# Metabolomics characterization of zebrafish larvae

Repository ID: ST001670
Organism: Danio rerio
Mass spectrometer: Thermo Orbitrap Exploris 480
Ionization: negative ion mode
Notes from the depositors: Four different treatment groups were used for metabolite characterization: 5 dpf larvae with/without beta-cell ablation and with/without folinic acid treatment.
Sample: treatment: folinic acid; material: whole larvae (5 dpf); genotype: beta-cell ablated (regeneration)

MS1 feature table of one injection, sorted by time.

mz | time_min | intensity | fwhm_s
180.034 | 2.21 | 1.4e5 | 5
383.280 | 2.21 | 1.2e5 | 6
193.123 | 2.21 | 1.1e5 | 5
406.227 | 2.21 | 1.1e5 | 20
225.186 | 2.21 | 1.0e5 | 6
254.221 | 2.21 | 9.6e4 | 8
258.153 | 2.21 | 9.3e4 | 5
215.129 | 2.21 | 9.3e4 | 4
197.009 | 2.21 | 8.4e4 | 8
149.994 | 2.21 | 8.3e4 | 38
331.150 | 2.21 | 7.4e4 | 3
132.900 | 2.21 | 7.3e4 | 10
83.025 | 2.21 | 7.0e4 | 18
158.939 | 2.21 | 6.8e4 | 10
348.022 | 2.21 | 6.1e4 | 6
378.196 | 2.21 | 5.9e4 | 11
280.236 | 2.22 | 6.3e5 | 8
299.202 | 2.22 | 6.2e5 | 5
153.473 | 2.22 | 6.2e5 | 5
445.281 | 2.22 | 4.2e5 | 7
220.147 | 2.22 | 4.2e5 | 5
767.486 | 2.22 | 3.6e5 | 9
136.892 | 2.22 | 3.4e5 | 19
793.502 | 2.22 | 2.9e5 | 10
370.133 | 2.22 | 2.0e5 | 3
246.008 | 2.22 | 1.9e5 | 3
185.155 | 2.22 | 1.6e5 | 7
355.264 | 2.22 | 1.6e5 | 9
389.068 | 2.22 | 1.6e5 | 5
485.069 | 2.22 | 1.5e5 | 5
358.170 | 2.22 | 9.5e4 | 5
323.221 | 2.22 | 9.4e4 | 4
251.165 | 2.22 | 8.3e4 | 14
457.280 | 2.22 | 8.2e4 | 6
235.170 | 2.22 | 8.2e4 | 12
377.235 | 2.22 | 7.8e4 | 5
543.262 | 2.22 | 7.4e4 | 7
738.389 | 2.22 | 7.4e4 | 6
260.060 | 2.23 | 6.2e5 | 4
545.279 | 2.23 | 6.0e5 | 6
